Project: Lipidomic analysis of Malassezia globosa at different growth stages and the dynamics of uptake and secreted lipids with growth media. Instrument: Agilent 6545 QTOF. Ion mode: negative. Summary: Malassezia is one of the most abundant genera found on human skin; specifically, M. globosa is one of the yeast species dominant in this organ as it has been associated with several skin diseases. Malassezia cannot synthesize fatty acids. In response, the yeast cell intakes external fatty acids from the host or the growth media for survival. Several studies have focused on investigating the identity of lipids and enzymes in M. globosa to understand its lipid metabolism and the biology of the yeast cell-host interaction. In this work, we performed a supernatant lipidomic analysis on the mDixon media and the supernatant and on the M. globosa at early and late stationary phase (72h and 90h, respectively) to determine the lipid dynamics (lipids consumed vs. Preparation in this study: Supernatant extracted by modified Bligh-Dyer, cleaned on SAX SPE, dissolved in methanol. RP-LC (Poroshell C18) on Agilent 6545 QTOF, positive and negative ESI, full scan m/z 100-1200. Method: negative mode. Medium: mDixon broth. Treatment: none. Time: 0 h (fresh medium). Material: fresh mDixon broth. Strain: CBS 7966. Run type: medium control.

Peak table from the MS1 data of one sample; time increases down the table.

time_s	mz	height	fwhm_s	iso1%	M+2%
913	1029.161	1.7e3	9	54	-
914	1089.158	1.0e3	9	-	-
914	462.313	1.0e3	11	-	-
914	128.001	1.5e3	2	-	-
914	935.114	1.1e3	9	-	-
914	246.026	1.6e3	3	-	-
915	207.010	1.3e3	20	-	-
915	501.307	1.2e3	15	-	-
915	936.112	1.4e3	8	-	-
916	513.329	1.6e3	18	-	-
917	1178.211	1.1e3	3	-	-
918	175.021	1.9e3	6	-	-
918	104.001	1.6e3	10	-	-
918	105.017	1.6e3	2	-	-
919	281.249	1.2e3	5	-	-
920	116.026	1.1e3	3	-	-
922	247.027	1.0e3	2	-	-
923	191.016	2.2e3	3	-	-
923	429.303	1.6e3	8	-	-
924	113.003	2.0e3	13	-	-
924	218.053	1.0e3	4	-	-
927	529.320	1.2e3	2	-	-
928	168.836	1.5e3	3	-	-
928	123.902	1.4e3	5	-	-
929	134.894	1.1e3	9	-	-
930	248.971	2.1e3	2	-	-
931	133.010	2.7e3	16	-	-
932	176.006	1.3e3	5	-	-
934	415.322	1.6e3	8	-	-
935	193.012	1.1e3	4	-	-
936	175.021	1.9e3	2	-	-
936	192.015	1.2e3	4	-	-
936	1028.191	2.8e3	5	103	95
936	965.197	2.2e3	5	-	-
936	968.196	1.2e3	6	-	-
936	1003.171	1.1e3	4	58	-
937	202.999	1.1e3	9	-	-
937	967.196	1.9e3	5	-	-
937	416.326	1.1e3	3	-	-
937	1080.191	1.1e3	5	97	-
938	247.025	1.3e3	15	-	-
938	134.894	1.1e3	7	-	-
938	487.350	1.1e3	3	-	-
939	313.079	1.2e3	6	35	-
939	182.989	1.7e3	3	-	-
939	1241.282	1.5e3	4	88	89
940	223.028	1.3e3	6	-	-
941	239.060	1.9e3	5	-	-
942	284.269	1.5e3	5	-	-
942	129.003	1.2e3	4	-	-
942	220.028	1.2e3	2	-	-
943	139.008	1.6e3	5	-	-
943	102.005	1.1e3	7	-	-
943	219.010	1.1e3	5	-	-
943	160.009	1.1e3	21	-	-
944	1083.277	1.2e3	4	-	-
944	461.331	1.1e3	18	-	-
945	1182.277	1.4e3	4	100	82
945	1152.268	1.9e3	5	-	-
946	1181.279	1.3e3	5	-	-
948	190.019	1.7e3	2	-	-
949	113.003	1.6e3	6	-	-
949	517.319	1.3e3	3	39	-
950	246.066	1.2e3	1	-	-
950	743.141	1.4e3	5	74	-
951	177.001	1.6e3	4	-	-
951	658.398	1.1e3	6	-	-
951	1177.178	1.2e3	5	72	47
951	815.180	1.5e3	4	82	85
952	129.000	1.3e3	13	-	-
952	657.395	2.5e3	7	-	-
952	223.028	1.1e3	3	-	-
953	1107.275	1.1e3	4	110	79
955	563.507	1.1e3	6	47	-
956	128.998	1.1e3	3	-	-
959	247.062	1.6e3	17	-	-
960	281.250	1.4e3	4	-	-
960	129.000	1.6e3	11	-	-
960	230.014	1.2e3	17	-	-
960	161.005	1.7e3	10	-	-
960	159.021	1.1e3	7	-	-
961	337.207	1.3e3	3	-	-
962	189.022	1.1e3	4	-	-
962	207.011	1.6e3	6	-	-
963	247.025	1.3e3	11	-	-
963	219.049	1.3e3	19	-	-
963	231.014	1.1e3	25	-	-
967	154.984	1.1e3	5	-	-
967	982.990	2.8e3	75	-	-
967	177.001	1.3e3	5	-	-
968	102.005	1.2e3	6	-	-
969	815.180	1.6e3	7	-	-
970	116.026	1.2e3	5	-	-
971	816.180	1.4e3	9	76	35
972	532.320	1.4e3	27	-	-
972	123.902	1.1e3	5	-	-
973	461.330	1.1e3	5	-	-
974	262.040	1.4e3	1	-	-
975	170.833	2.1e3	4	-	-
977	173.011	1.5e3	9	-	-
